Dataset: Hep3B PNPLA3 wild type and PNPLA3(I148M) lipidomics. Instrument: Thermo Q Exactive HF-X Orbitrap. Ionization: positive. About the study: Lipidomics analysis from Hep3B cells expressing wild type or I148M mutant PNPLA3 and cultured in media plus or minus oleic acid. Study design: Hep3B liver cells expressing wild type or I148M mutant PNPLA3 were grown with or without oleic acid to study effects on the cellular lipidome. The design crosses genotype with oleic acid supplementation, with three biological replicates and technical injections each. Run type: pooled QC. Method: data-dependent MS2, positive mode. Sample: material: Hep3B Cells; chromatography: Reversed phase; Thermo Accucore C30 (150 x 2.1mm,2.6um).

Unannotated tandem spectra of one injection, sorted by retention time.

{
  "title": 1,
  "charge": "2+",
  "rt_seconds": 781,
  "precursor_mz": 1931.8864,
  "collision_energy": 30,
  "mass": [269.2257, 302.7769, 302.7985, 330.2790, 341.3045, 342.3079, 603.5342, 605.5475, 627.5337, 628.5372, 629.5390, 649.5145, 650.5189, 790.5341],
  "rel": [3, 2, 8, 3, 44, 10, 5, 3, 100, 44, 9, 6, 3, 6]
}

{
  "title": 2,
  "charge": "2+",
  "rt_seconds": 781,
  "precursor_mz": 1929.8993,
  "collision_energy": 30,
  "mass": [302.7832, 330.2794, 341.3048, 342.3083, 395.3168, 603.5342, 604.5377, 627.5336, 628.5375, 629.5400, 653.5478, 786.5963, 787.5994, 790.5370],
  "rel": [5, 2, 34, 7, 2, 7, 3, 100, 37, 6, 3, 6, 3, 2]
}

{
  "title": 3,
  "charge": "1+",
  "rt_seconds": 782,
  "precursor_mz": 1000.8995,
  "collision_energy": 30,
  "mass": [105.0701, 233.9091, 235.9882, 302.7867, 314.3199, 355.2979, 367.2979, 384.3255, 401.3527, 410.0874, 502.9706, 705.3258, 752.6172, 908.3850],
  "rel": [5, 4, 5, 22, 4, 9, 6, 100, 35, 4, 5, 6, 4, 4]
}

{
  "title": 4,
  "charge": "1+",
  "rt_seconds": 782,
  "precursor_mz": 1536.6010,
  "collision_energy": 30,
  "mass": [109.1014, 119.0856, 123.1168, 131.0854, 133.1011, 203.1792, 267.2678, 269.2260, 330.2785, 341.3043, 342.3078, 395.3149, 627.5334, 628.5372],
  "rel": [7, 9, 5, 5, 7, 12, 5, 5, 6, 100, 9, 6, 74, 17]
}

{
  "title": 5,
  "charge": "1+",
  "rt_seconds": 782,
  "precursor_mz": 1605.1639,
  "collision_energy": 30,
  "mass": [124.9999, 184.0732, 185.0764, 302.7915, 745.1081, 1181.8470, 1529.0931],
  "rel": [4, 100, 6, 6, 2, 2, 2]
}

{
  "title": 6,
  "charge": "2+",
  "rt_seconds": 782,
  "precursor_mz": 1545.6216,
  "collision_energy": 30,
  "mass": [267.2672, 302.7764, 302.7992, 341.3046, 342.3078, 627.5340, 628.5378, 717.7549, 760.5831, 786.5985, 906.4592, 1282.6790, 2053.3252, 2401.7295],
  "rel": [6, 11, 29, 58, 8, 100, 25, 10, 8, 9, 6, 6, 6, 7]
}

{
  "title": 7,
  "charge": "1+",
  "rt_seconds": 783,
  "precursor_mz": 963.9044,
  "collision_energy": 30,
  "mass": [100.1124, 214.8339, 364.3568, 381.3833, 645.6284],
  "rel": [27, 4, 24, 100, 50]
}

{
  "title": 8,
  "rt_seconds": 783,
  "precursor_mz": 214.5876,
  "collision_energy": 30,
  "mass": [81.0207, 87.0214, 110.9423, 126.8805],
  "rel": [90, 97, 90, 100]
}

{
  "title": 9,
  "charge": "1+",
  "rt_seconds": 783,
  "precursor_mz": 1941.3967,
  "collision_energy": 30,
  "mass": [164.0080, 184.0732, 185.0765, 203.1792, 302.7986, 341.3049, 342.3071, 627.5338, 628.5392, 649.5137, 650.5192, 716.5091],
  "rel": [3, 100, 4, 2, 11, 23, 4, 30, 9, 6, 4, 3]
}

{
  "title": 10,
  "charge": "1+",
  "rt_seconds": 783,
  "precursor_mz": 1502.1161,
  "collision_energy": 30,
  "mass": [124.9998, 184.0731, 185.0768, 302.7776, 302.8014, 643.5837, 716.4886, 716.5613],
  "rel": [2, 100, 6, 5, 9, 2, 3, 2]
}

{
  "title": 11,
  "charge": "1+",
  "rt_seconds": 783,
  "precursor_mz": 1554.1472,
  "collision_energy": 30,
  "mass": [124.9998, 184.0732, 185.0766],
  "rel": [3, 100, 6]
}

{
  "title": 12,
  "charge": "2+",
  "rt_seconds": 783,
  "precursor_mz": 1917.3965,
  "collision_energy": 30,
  "mass": [302.7930, 341.3048, 342.3074, 603.5330, 627.5336, 628.4825, 628.5370, 629.5399, 717.9730, 760.5822, 761.5839, 1905.5137, 2840.7642, 3233.2842],
  "rel": [19, 42, 8, 8, 100, 3, 42, 9, 5, 8, 5, 3, 3, 3]
}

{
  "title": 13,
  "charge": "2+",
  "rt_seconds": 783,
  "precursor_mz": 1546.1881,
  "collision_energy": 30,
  "mass": [256.7816, 269.2249, 275.7752, 302.7962, 341.3048, 342.3087, 627.5335, 628.5368, 760.5834, 786.5961, 1303.6323, 1417.7498, 2015.9417, 2047.2972],
  "rel": [6, 7, 6, 27, 90, 28, 100, 80, 40, 24, 6, 7, 9, 6]
}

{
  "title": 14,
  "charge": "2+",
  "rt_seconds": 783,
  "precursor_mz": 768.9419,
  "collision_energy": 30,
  "mass": [109.1013, 119.0856, 121.1014, 123.1169, 131.0856, 133.1010, 147.1168, 203.1793, 267.2680, 269.2260, 330.2785, 341.3044, 395.3152, 627.5336],
  "rel": [8, 9, 4, 5, 5, 8, 4, 14, 5, 5, 6, 100, 6, 59]
}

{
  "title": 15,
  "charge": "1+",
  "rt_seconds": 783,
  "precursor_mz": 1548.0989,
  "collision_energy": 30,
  "mass": [124.9999, 184.0732, 185.0767, 302.7893, 341.3047, 342.3076, 627.5336, 628.5386, 649.5173],
  "rel": [3, 100, 10, 3, 10, 3, 6, 5, 3]
}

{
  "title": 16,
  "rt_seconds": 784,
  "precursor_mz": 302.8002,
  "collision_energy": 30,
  "mass": [55.8943, 66.0351, 73.9704, 108.0640, 125.0335, 183.0196, 274.9285, 289.7201],
  "rel": [67, 81, 74, 68, 73, 100, 84, 78]
}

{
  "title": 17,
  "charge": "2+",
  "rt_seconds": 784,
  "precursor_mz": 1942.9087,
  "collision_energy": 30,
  "mass": [302.8013, 341.3047, 342.3071, 605.5502, 627.5339, 628.5381, 629.5406, 649.5151, 650.5181, 653.5468, 747.4901, 790.5317, 791.5361, 812.5156],
  "rel": [5, 42, 11, 4, 100, 51, 9, 11, 6, 5, 6, 6, 4, 4]
}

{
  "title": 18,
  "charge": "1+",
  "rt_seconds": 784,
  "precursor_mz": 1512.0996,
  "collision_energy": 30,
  "mass": [109.1014, 119.0857, 121.1013, 123.1171, 135.1168, 203.1790, 247.2414, 265.2522, 302.7856, 330.2787, 339.2880, 341.3045, 603.5338, 627.5337],
  "rel": [6, 4, 6, 4, 6, 7, 4, 12, 5, 3, 4, 54, 100, 46]
}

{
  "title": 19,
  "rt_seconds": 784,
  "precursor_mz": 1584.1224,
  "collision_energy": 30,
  "mass": [109.1015, 119.0855, 184.0733, 203.1792, 302.7885, 341.3047, 367.3213, 627.5344, 631.5620, 653.5507, 675.5303, 703.2217, 1144.0758, 1287.6620],
  "rel": [9, 12, 100, 10, 28, 89, 13, 65, 14, 39, 8, 14, 10, 9]
}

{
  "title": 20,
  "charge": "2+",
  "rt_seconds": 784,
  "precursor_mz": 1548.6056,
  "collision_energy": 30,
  "mass": [272.8430, 302.7770, 302.8000, 341.3044, 342.3080, 627.5343, 628.5360, 629.5402, 649.5154, 718.3774, 787.6003, 893.5061, 1128.3616, 2529.1606],
  "rel": [10, 24, 50, 65, 29, 100, 65, 34, 19, 21, 11, 10, 11, 12]
}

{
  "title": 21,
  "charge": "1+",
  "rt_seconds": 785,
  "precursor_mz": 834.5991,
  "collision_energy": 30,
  "mass": [86.0968, 146.9817, 156.8174, 163.0265, 184.0732, 190.9252, 194.8024, 233.9784, 269.2263, 298.1236, 302.7931, 328.8820, 703.8995, 766.8271],
  "rel": [8, 10, 2, 2, 100, 3, 2, 2, 2, 2, 11, 2, 3, 2]
}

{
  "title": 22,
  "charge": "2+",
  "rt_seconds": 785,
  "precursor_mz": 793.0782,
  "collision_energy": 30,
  "mass": [109.1012, 111.1168, 121.1011, 164.0078, 184.0731, 265.2521, 266.2559, 302.7929, 342.3084, 605.5479, 606.5526, 607.5561, 608.5593, 651.5254],
  "rel": [9, 6, 5, 7, 13, 5, 5, 11, 4, 11, 24, 100, 18, 15]
}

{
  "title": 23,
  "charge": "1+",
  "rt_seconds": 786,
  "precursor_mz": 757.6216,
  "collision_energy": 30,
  "mass": [86.0968, 110.9823, 146.9820, 184.0731, 302.7869, 330.3631, 379.9676, 516.1418, 613.5899, 716.5752, 716.6394, 745.2742],
  "rel": [4, 2, 3, 100, 17, 2, 2, 2, 3, 4, 2, 3]
}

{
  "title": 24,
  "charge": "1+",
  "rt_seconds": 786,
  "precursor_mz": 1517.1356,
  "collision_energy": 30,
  "mass": [156.8082, 184.0731, 185.0763, 237.0810, 277.1949, 289.9482, 302.7776, 302.8014, 302.8187, 403.1842, 540.3964, 716.7248, 1263.6377, 1455.3806],
  "rel": [2, 100, 6, 2, 2, 2, 7, 12, 3, 2, 3, 5, 2, 2]
}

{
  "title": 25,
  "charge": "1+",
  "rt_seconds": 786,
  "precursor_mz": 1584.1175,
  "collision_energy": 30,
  "mass": [123.1173, 164.0085, 184.0732, 302.7773, 302.8011, 341.3045, 342.3067, 627.5324, 628.5361, 653.5513, 654.5537, 718.4515, 718.5197, 1434.8351],
  "rel": [12, 13, 100, 29, 47, 61, 19, 24, 24, 61, 44, 15, 14, 12]
}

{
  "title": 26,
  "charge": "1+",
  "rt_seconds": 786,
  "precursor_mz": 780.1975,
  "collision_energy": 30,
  "mass": [184.0730, 193.8616, 301.2547, 302.7849, 313.9393, 583.4515, 722.4802],
  "rel": [100, 10, 12, 38, 13, 14, 15]
}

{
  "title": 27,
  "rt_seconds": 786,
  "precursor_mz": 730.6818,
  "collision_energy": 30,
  "mass": [57.9663, 105.0700, 146.9244, 151.1195, 184.0732, 187.2365, 246.0374, 302.7969, 384.3257, 386.3410, 401.3529, 457.0152, 462.9186],
  "rel": [14, 13, 11, 12, 89, 12, 17, 50, 58, 100, 16, 14, 12]
}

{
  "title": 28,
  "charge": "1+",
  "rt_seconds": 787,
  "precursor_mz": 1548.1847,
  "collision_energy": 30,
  "mass": [124.9998, 184.0731, 185.0768, 302.7888, 341.3035, 627.5302, 702.2622],
  "rel": [3, 100, 10, 5, 2, 3, 2]
}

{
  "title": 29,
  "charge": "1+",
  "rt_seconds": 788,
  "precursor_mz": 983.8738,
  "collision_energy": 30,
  "mass": [105.0702, 117.0699, 131.0857, 145.1009, 355.2992, 367.2997, 384.3254, 401.3520, 665.5935],
  "rel": [4, 4, 5, 4, 10, 5, 100, 29, 2]
}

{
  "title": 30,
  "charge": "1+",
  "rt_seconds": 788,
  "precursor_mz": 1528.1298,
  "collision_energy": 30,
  "mass": [124.9998, 184.0732, 185.0767, 302.7873],
  "rel": [2, 100, 5, 2]
}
